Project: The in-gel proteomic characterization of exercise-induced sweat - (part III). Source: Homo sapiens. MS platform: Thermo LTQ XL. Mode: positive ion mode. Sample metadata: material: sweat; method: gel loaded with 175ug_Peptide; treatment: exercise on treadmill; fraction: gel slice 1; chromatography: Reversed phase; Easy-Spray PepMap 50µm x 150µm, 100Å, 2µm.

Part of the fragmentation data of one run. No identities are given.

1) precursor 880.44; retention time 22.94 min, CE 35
	863.46  155
	862.31  999
	861.27  261
	844.57  124
	734.35  134
	716.41  123
	680.33  584
	647.27  270
	629.35  144
	619.31  98
	617.21  135
	602.28  240
	558.09  102
	548.21  271
	533.30  96
	530.16  140
	473.15  82
	462.35  83
	459.27  98
	447.24  84
	348.08  205
	333.21  132

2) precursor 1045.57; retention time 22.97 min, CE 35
	1028.56  431
	1027.55  999
	1015.62  331
	1010.56  78
	1009.51  96
	1001.73  219
	1001.07  98
	998.59  39
	997.57  81
	983.55  66
	979.68  39
	845.70  62
	828.38  33
	827.29  49
	810.50  34
	758.54  179
	741.29  77
	723.53  36
	698.36  57
	634.43  48
	573.36  34
	521.23  97

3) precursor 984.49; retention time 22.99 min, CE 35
	967.35  101
	966.39  999
	965.45  257
	964.33  159
	956.41  105
	948.30  311
	940.63  291
	837.92  105
	820.35  293
	802.36  434
	784.46  100
	720.59  125
	691.20  305
	673.47  406
	672.86  149
	655.23  197
	591.32  408
	578.22  119
	560.01  149
	542.03  106
	490.36  107
	389.22  116

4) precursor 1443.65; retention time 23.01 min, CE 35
	1426.60  460
	1425.57  999
	1413.09  96
	1408.78  139
	1407.45  262
	1352.55  214
	1175.52  88
	1167.39  396
	1150.66  139
	1149.76  87
	1105.50  169
	1007.59  78
	993.50  127
	975.52  89
	878.34  375
	860.60  98
	764.57  75
	747.42  104
	732.42  80
	647.20  123
	630.39  117
	521.24  320

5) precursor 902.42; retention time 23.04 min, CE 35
	884.56  213
	883.79  159
	882.86  39
	866.30  62
	856.50  49
	774.42  999
	756.42  80
	702.39  181
	669.45  36
	641.36  31
	574.30  145
	570.35  55

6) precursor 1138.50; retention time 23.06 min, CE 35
	1121.54  999
	1120.64  432
	1119.83  297
	1104.58  65
	1103.54  120
	1102.51  100
	1094.39  84
	1089.11  42
	1086.54  36
	1078.24  33
	1077.37  35
	1076.31  39
	1060.56  33
	1047.50  183
	1035.57  32
	1030.66  39
	1029.41  48
	991.21  43
	952.45  34
	832.52  48
	620.28  47
	588.45  148

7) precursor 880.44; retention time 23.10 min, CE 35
	863.44  117
	862.17  999
	860.76  78
	844.49  129
	836.06  74
	734.40  123
	716.24  75
	680.39  495
	647.38  220
	629.27  112
	619.28  100
	617.10  100
	602.31  176
	558.12  106
	548.27  217
	533.25  76
	530.14  101
	473.20  75
	458.99  83
	419.21  106
	348.18  191
	333.25  127

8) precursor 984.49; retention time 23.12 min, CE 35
	966.49  999
	965.86  665
	964.94  123
	964.18  204
	948.60  236
	940.45  561
	922.42  215
	838.31  183
	820.35  323
	802.40  361
	784.45  132
	720.44  179
	691.24  382
	673.46  380
	672.77  125
	655.39  137
	591.38  408
	560.12  125
	542.10  163
	490.50  141
	477.22  126
	389.30  170

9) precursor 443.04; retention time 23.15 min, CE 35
	442.87  89
	434.22  132
	433.23  154
	426.01  422
	425.07  999
	424.22  528
	422.83  88
	415.10  160
	414.10  104
	412.91  73
	406.90  118
	400.25  71
	399.13  214
	398.02  87
	396.32  74
	349.07  88
	336.07  125
	323.06  114
	265.94  702
	265.02  202
	232.06  89
	200.06  244

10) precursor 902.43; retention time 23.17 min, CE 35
	884.44  271
	883.76  66
	883.12  81
	866.34  51
	774.35  999
	756.57  94
	702.33  184
	669.32  39
	641.30  32
	574.34  158
	570.31  76

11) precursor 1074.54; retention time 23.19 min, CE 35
	1057.59  79
	1056.63  999
	1055.76  330
	1051.90  69
	1038.05  77
	1030.77  80
	1027.73  87
	1014.41  70
	1012.18  57
	946.69  970
	945.92  325
	928.32  110
	871.51  348
	846.48  705
	828.54  316
	742.54  150
	718.41  432
	717.49  378
	700.38  108
	699.50  79
	589.41  188
	514.42  82

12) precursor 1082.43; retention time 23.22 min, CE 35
	1065.42  256
	1064.15  999
	1063.21  86
	1062.58  83
	1061.31  98
	1046.29  204
	1038.48  421
	1037.56  258
	1028.07  131
	993.28  118
	991.10  212
	936.29  187
	918.26  143
	852.32  302
	835.39  134
	821.51  83
	802.95  114
	786.10  86
	732.33  119
	692.47  127
	631.21  82
	449.11  113

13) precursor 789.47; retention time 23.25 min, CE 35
	771.48  999
	770.69  195
	753.50  131
	745.49  138
	681.44  110
	643.40  301
	625.28  399
	607.35  114
	577.37  627
	542.24  226
	526.29  151
	524.37  153
	514.31  186
	512.12  162
	497.26  97
	494.12  133
	476.32  188
	443.09  192
	429.21  240
	413.19  151
	361.32  284
	330.17  125

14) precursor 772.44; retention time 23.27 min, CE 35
	762.79  141
	756.68  169
	754.60  573
	753.61  502
	725.89  139
	718.26  137
	681.39  164
	529.25  999
	501.31  525
	484.14  460
	458.12  184
	438.28  143
	416.11  677
	393.27  128
	388.27  153
	387.24  212
	371.17  270
	367.05  283
	345.20  135
	325.15  208
	303.13  335
	244.16  179

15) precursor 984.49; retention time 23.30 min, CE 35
	966.39  999
	965.43  241
	964.42  175
	948.29  270
	940.49  386
	922.37  154
	838.44  110
	820.39  261
	802.34  261
	784.25  85
	720.55  151
	691.43  194
	689.30  80
	673.22  468
	655.21  157
	591.37  321
	578.29  103
	560.24  123
	542.11  125
	490.32  100
	389.34  70
	376.26  86

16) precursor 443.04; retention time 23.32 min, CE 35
	442.77  75
	433.95  191
	433.23  127
	426.15  410
	425.11  999
	424.18  472
	415.24  81
	414.13  68
	412.33  78
	406.94  116
	400.20  75
	399.08  146
	398.20  102
	397.15  87
	370.86  75
	351.09  77
	348.87  107
	336.34  117
	323.00  117
	266.00  868
	265.01  285
	199.96  289

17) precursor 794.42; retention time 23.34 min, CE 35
	777.44  49
	776.50  90
	775.87  65
	775.21  43
	757.76  31
	703.42  261
	666.39  999
	575.52  107
	569.23  85
	551.25  37
	523.32  39

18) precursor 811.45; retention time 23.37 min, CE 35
	794.49  171
	793.35  872
	792.26  113
	788.87  53
	780.19  50
	775.36  67
	767.49  143
	766.47  67
	757.24  52
	720.47  397
	719.46  743
	718.82  91
	703.50  126
	702.48  64
	701.47  150
	697.00  80
	683.45  999
	682.77  235
	665.47  95
	639.32  51
	560.29  63
	451.39  130

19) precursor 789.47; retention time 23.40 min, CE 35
	771.46  999
	770.66  228
	753.47  115
	681.39  206
	643.49  256
	625.46  399
	607.46  118
	577.39  622
	542.52  189
	541.87  123
	526.13  157
	524.35  162
	514.32  203
	512.31  145
	497.27  114
	494.18  168
	476.32  204
	443.08  226
	429.30  260
	413.15  134
	361.29  298
	330.23  130

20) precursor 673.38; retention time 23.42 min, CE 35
	663.77  195
	657.51  96
	656.30  999
	655.31  716
	654.53  423
	639.42  136
	638.40  411
	637.27  88
	499.25  262
	471.19  88
	459.27  168
	454.05  174
	428.15  264
	416.24  115
	400.24  520
	399.16  182
	355.21  97
	329.06  770
	328.17  291
	258.19  426
	229.11  134
	212.14  115

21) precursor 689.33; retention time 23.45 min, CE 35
	679.50  240
	672.32  620
	671.34  999
	670.69  592
	666.81  98
	659.22  109
	654.37  158
	653.28  135
	652.55  103
	575.18  123
	515.22  115
	475.34  118
	415.08  503
	396.96  601
	388.34  104
	387.09  199
	369.23  213
	301.94  118
	275.21  250
	258.20  328
	257.21  216
	240.17  98

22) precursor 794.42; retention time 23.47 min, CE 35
	777.48  33
	776.48  120
	775.80  75
	749.09  35
	703.46  269
	666.38  999
	575.47  121
	569.35  86
	551.22  40
	523.28  37

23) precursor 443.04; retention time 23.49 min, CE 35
	442.68  107
	434.44  77
	433.62  180
	426.10  475
	425.17  999
	424.29  590
	415.20  110
	414.06  92
	407.02  182
	400.22  96
	399.08  253
	398.10  93
	397.01  107
	351.02  85
	348.89  99
	336.01  109
	329.03  64
	323.06  145
	266.12  910
	264.95  255
	232.07  69
	199.95  365

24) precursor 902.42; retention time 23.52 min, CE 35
	884.58  220
	883.82  187
	882.83  60
	866.35  63
	787.86  35
	774.38  999
	756.37  96
	702.34  158
	669.19  36
	574.29  176
	570.23  76

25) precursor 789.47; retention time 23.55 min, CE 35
	771.44  999
	770.58  139
	753.43  123
	681.44  229
	643.43  224
	625.40  373
	607.24  140
	577.34  616
	544.17  107
	542.23  242
	526.41  129
	524.34  141
	514.28  206
	512.26  179
	494.10  149
	476.31  178
	443.25  158
	429.18  238
	425.21  115
	413.34  117
	361.29  302
	330.07  138

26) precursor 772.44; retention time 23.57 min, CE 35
	757.12  110
	754.44  332
	753.59  401
	726.06  146
	681.42  127
	630.36  115
	529.21  999
	501.19  629
	484.13  485
	458.23  179
	438.12  169
	416.19  571
	413.19  106
	393.14  147
	387.22  215
	371.01  252
	369.17  108
	367.17  214
	345.18  116
	325.17  148
	303.09  281
	244.19  144

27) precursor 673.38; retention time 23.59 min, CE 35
	664.55  87
	663.54  160
	656.44  999
	655.31  795
	654.23  293
	639.49  94
	638.40  410
	636.54  101
	558.74  88
	499.28  248
	471.22  128
	454.32  129
	453.68  86
	428.21  223
	416.40  87
	400.22  316
	399.39  287
	329.16  738
	328.25  265
	258.02  469
	229.15  108
	212.00  139

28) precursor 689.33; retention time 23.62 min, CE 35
	680.04  232
	679.35  149
	672.29  665
	671.41  999
	670.74  626
	669.76  142
	654.43  99
	653.48  126
	652.62  124
	575.21  108
	475.41  182
	414.97  528
	397.10  495
	396.49  175
	388.43  127
	387.16  161
	369.02  237
	302.10  121
	275.19  185
	258.17  344
	257.14  245
	239.12  125

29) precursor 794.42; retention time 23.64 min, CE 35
	776.90  78
	776.03  158
	775.13  44
	703.47  234
	666.35  999
	575.36  111
	569.45  74
	551.24  36
	523.35  33

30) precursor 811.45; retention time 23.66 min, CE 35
	794.49  82
	793.27  846
	791.73  67
	774.61  59
	767.60  121
	766.75  58
	765.95  51
	761.96  93
	757.26  76
	720.44  303
	719.44  626
	704.57  48
	703.43  104
	702.38  73
	701.34  128
	697.12  76
	683.48  999
	682.49  105
	665.45  58
	639.26  62
	621.46  63
	451.32  122

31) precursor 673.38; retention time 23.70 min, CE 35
	664.48  95
	663.51  213
	656.55  999
	655.47  675
	654.66  340
	639.41  83
	638.42  372
	637.60  86
	629.37  92
	499.39  215
	471.42  110
	459.47  99
	454.14  156
	428.21  284
	416.33  94
	400.21  408
	399.34  262
	329.10  757
	328.31  265
	258.14  389
	229.05  130
	212.07  80

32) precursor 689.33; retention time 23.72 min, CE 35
	679.90  234
	678.93  78
	672.48  560
	671.54  999
	670.74  689
	669.63  107
	658.80  78
	654.28  132
	653.09  169
	594.68  90
	574.86  92
	475.32  162
	414.95  490
	397.19  566
	388.19  95
	387.00  223
	369.17  174
	302.09  109
	275.23  132
	258.24  278
	257.28  184
	239.12  130

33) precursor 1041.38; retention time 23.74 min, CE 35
	1024.56  131
	1023.45  712
	1022.59  590
	1021.96  145
	1010.83  122
	1006.47  146
	1005.43  265
	1004.31  213
	997.48  132
	996.50  130
	952.52  129
	950.45  374
	932.50  105
	926.74  147
	895.18  222
	855.27  983
	827.43  308
	724.42  196
	664.24  153
	653.39  341
	538.29  999
	378.22  230

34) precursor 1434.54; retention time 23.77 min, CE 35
	1416.44  999
	1415.81  132
	1399.56  32
	1398.62  92
	1397.84  63
	1390.58  48
	1343.67  46
	1325.46  38
	1305.64  50
	1204.63  70
	1041.47  89
	855.24  66
	724.54  42
	538.34  134

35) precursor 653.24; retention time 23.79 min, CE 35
	643.92  157
	643.22  97
	637.81  68
	636.34  226
	635.44  383
	634.75  461
	634.05  167
	630.51  75
	623.11  81
	622.12  63
	608.80  61
	607.38  67
	562.20  166
	558.80  64
	539.17  136
	538.17  999
	521.28  108
	520.21  95
	436.15  204
	415.92  146
	378.12  145
	345.04  110

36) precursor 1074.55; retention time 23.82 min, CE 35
	1056.57  842
	1055.62  282
	1054.11  114
	1038.87  75
	1038.09  105
	1030.43  126
	1029.68  97
	1028.56  161
	1027.63  259
	1010.55  71
	960.04  62
	946.49  999
	928.53  79
	871.52  231
	846.70  486
	828.40  191
	742.46  126
	718.41  246
	717.49  210
	700.58  94
	699.75  65
	589.30  156

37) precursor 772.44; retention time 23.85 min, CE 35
	763.06  166
	754.48  559
	753.67  340
	741.04  124
	726.54  149
	717.74  113
	681.59  115
	529.22  999
	501.25  652
	484.22  403
	458.11  236
	438.07  171
	416.12  646
	413.19  113
	393.15  113
	387.34  186
	371.09  243
	367.10  225
	357.36  137
	325.14  165
	303.10  247
	244.21  130

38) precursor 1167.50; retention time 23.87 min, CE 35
	1150.59  999
	1149.45  326
	1148.46  51
	1133.55  57
	1132.45  97
	1131.53  62
	1114.57  30
	1076.69  52
	878.57  76
	830.39  34
	829.21  37
	812.24  69
	647.26  39
	636.38  37
	630.22  32
	521.35  131

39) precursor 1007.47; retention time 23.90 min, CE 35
	990.58  104
	989.60  796
	988.82  457
	987.20  33
	972.52  51
	971.45  145
	970.65  40
	963.61  106
	962.52  167
	953.30  32
	945.71  36
	944.44  32
	879.52  363
	878.48  999
	861.48  69
	860.44  112
	835.35  52
	834.49  82
	669.20  44
	521.33  115
	485.32  46

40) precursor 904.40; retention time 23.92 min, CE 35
	886.43  999
	885.53  561
	868.34  177
	850.52  79
	841.42  75
	776.39  388
	775.45  967
	774.54  297
	758.44  503
	757.83  256
	740.38  75
	730.42  84
	704.47  169
	703.39  180
	687.42  158
	686.56  125
	671.26  91
	670.36  271
	575.28  106
	574.24  90
	572.21  83
	541.29  151

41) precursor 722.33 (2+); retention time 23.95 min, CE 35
	1167.54  605
	1123.38  126
	1007.51  262
	923.38  98
	878.39  270
	764.52  114
	712.81  302
	704.56  572
	703.71  487
	702.90  97
	691.00  96
	678.42  100
	667.32  89
	662.39  110
	636.42  196
	634.46  109
	633.51  146
	628.92  91
	584.35  999
	575.54  329
	321.25  177
	249.21  89

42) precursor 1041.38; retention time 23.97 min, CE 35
	1024.42  496
	1023.41  842
	1022.50  999
	1021.39  287
	1010.27  364
	1005.39  225
	997.37  265
	996.19  253
	992.12  199
	988.35  174
	978.33  205
	976.97  202
	952.56  174
	950.39  262
	926.60  339
	895.24  297
	855.25  931
	827.71  566
	724.39  171
	653.30  335
	538.39  759
	537.65  168

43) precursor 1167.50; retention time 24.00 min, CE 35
	1150.57  999
	1149.63  443
	1148.68  93
	1133.52  67
	1132.50  99
	1131.27  86
	1076.56  34
	878.58  125
	830.17  35
	812.28  57
	636.33  55
	630.15  34
	521.34  102

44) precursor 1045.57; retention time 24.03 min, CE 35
	1028.67  433
	1027.74  999
	1027.04  440
	1015.54  410
	1010.57  82
	1009.60  176
	1001.64  366
	1000.78  126
	997.67  54
	985.42  63
	984.30  62
	983.48  66
	926.75  69
	845.34  89
	828.50  60
	758.45  177
	741.24  116
	698.37  55
	634.35  60
	590.48  51
	539.17  52
	521.32  67

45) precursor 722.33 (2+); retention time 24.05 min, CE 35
	1167.51  627
	1150.38  92
	1123.42  153
	1007.49  300
	878.40  211
	712.72  227
	705.30  128
	704.37  732
	703.48  421
	692.31  111
	691.46  118
	686.07  97
	677.34  104
	676.65  94
	636.34  121
	633.35  183
	584.30  999
	575.39  273
	521.37  94
	437.18  94
	321.25  153
	249.16  119

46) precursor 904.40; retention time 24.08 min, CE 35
	886.35  999
	885.19  274
	868.49  155
	867.71  108
	859.42  64
	850.27  90
	776.43  324
	775.44  757
	774.55  255
	758.34  411
	757.59  182
	730.24  72
	704.45  141
	703.57  181
	687.34  123
	671.31  104
	670.38  163
	653.42  95
	575.40  93
	572.19  71
	571.23  66
	541.24  88

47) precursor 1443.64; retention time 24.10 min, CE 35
	1426.64  650
	1425.63  999
	1424.86  294
	1413.64  111
	1408.68  174
	1407.70  367
	1390.56  124
	1352.47  153
	1167.50  419
	1150.35  207
	1123.20  166
	1088.33  165
	1010.23  206
	1007.46  145
	993.43  128
	992.39  110
	923.20  126
	878.49  263
	647.30  101
	636.42  125
	630.27  165
	521.45  197

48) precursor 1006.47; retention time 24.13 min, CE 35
	990.49  84
	989.46  822
	988.74  288
	987.37  31
	972.40  35
	971.37  145
	970.31  40
	963.45  126
	962.44  154
	944.61  30
	879.44  452
	878.41  999
	861.48  97
	860.50  121
	835.47  63
	834.40  131
	538.17  36
	521.26  86
	485.13  39

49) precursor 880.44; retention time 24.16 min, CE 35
	863.63  234
	862.36  999
	861.42  321
	860.71  115
	843.49  138
	734.54  139
	716.40  128
	680.30  633
	647.29  293
	629.33  140
	619.28  119
	617.18  121
	602.24  212
	558.03  157
	548.34  321
	533.29  131
	530.08  218
	459.18  123
	447.17  124
	402.21  108
	348.30  270
	333.29  197

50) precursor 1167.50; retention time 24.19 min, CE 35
	1150.56  999
	1149.65  448
	1148.54  60
	1133.38  52
	1132.51  119
	1131.43  60
	1076.58  54
	878.64  84
	830.42  38
	829.43  40
	812.37  43
	699.17  40
	636.25  50
	630.16  44
	521.48  115

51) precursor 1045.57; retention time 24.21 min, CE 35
	1028.62  409
	1027.68  999
	1027.00  426
	1015.67  273
	1015.02  55
	1010.53  89
	1009.45  121
	1001.48  352
	1000.51  47
	999.49  69
	997.21  75
	992.05  58
	984.80  51
	983.72  52
	926.14  46
	845.53  71
	827.43  69
	758.61  128
	741.54  99
	652.14  49
	539.21  61
	521.14  80

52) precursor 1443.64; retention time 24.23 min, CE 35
	1426.67  791
	1425.66  999
	1424.87  313
	1408.48  195
	1407.62  510
	1352.56  124
	1167.47  315
	1149.42  121
	1123.53  106
	1105.40  151
	1088.49  143
	1087.78  103
	1007.73  109
	993.46  128
	975.47  125
	923.36  176
	878.51  280
	747.44  161
	647.38  174
	636.46  132
	630.08  174
	521.30  261

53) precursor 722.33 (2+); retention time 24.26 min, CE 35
	1167.51  796
	1007.51  320
	878.50  319
	712.98  210
	705.21  204
	704.33  738
	703.49  344
	702.84  150
	699.88  113
	692.32  112
	691.30  184
	686.01  125
	678.15  109
	676.65  126
	662.18  116
	640.92  130
	636.40  175
	633.42  157
	607.70  134
	584.29  999
	575.32  212
	321.28  231

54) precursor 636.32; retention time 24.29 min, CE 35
	627.44  132
	626.53  209
	619.41  310
	618.42  999
	617.49  569
	606.13  104
	605.15  95
	601.19  71
	600.17  184
	591.60  117
	590.45  60
	588.46  59
	582.41  62
	541.89  88
	538.22  86
	521.52  502
	520.77  97
	472.26  82
	454.04  80
	434.22  100
	321.19  221
	290.28  103

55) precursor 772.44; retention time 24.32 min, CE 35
	762.86  254
	756.62  145
	754.48  814
	753.63  788
	727.26  146
	726.36  237
	718.32  177
	717.24  156
	681.40  192
	529.23  999
	501.21  679
	484.15  547
	458.19  204
	438.07  189
	415.97  794
	387.27  259
	371.16  244
	367.00  293
	345.05  171
	325.22  165
	303.13  312
	244.16  185

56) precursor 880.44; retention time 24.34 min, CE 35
	863.43  301
	862.47  999
	861.70  553
	860.92  198
	844.35  244
	734.40  142
	716.39  131
	680.34  874
	647.38  345
	602.39  226
	558.29  165
	548.18  393
	533.28  146
	530.19  239
	512.23  131
	473.24  120
	462.28  179
	459.14  139
	447.09  144
	419.09  147
	348.05  329
	333.23  220

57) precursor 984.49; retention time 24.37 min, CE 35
	966.43  999
	965.41  187
	948.41  196
	940.47  257
	939.65  99
	922.36  142
	838.40  77
	820.43  252
	802.35  319
	784.36  76
	776.35  81
	720.38  164
	691.39  260
	673.25  427
	655.20  122
	591.42  253
	578.28  103
	560.30  134
	542.19  99
	490.25  150
	394.10  80
	389.21  92

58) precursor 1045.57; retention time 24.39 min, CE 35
	1028.65  305
	1027.49  999
	1026.21  66
	1015.65  301
	1010.58  133
	1009.47  128
	1008.49  70
	1001.46  244
	1000.39  65
	997.78  52
	992.68  45
	985.55  36
	983.20  72
	979.35  36
	957.52  40
	932.61  36
	888.52  45
	845.43  85
	827.35  49
	758.56  116
	741.37  99
	521.35  68

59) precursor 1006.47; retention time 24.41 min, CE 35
	990.65  36
	989.57  765
	988.72  312
	987.34  38
	972.43  34
	971.40  125
	970.74  38
	963.59  63
	962.47  179
	945.63  31
	900.65  33
	879.50  363
	878.44  999
	861.46  75
	860.38  113
	835.58  56
	834.43  86
	651.10  36
	613.31  31
	521.24  78
	485.22  43

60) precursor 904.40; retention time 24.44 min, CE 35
	886.43  999
	885.65  520
	885.02  177
	876.96  101
	868.33  301
	867.41  86
	850.46  123
	789.74  98
	776.47  357
	775.42  981
	774.57  278
	758.30  500
	757.59  126
	704.46  164
	703.64  196
	687.35  171
	686.50  98
	670.37  244
	653.42  116
	652.29  85
	572.37  103
	541.37  124
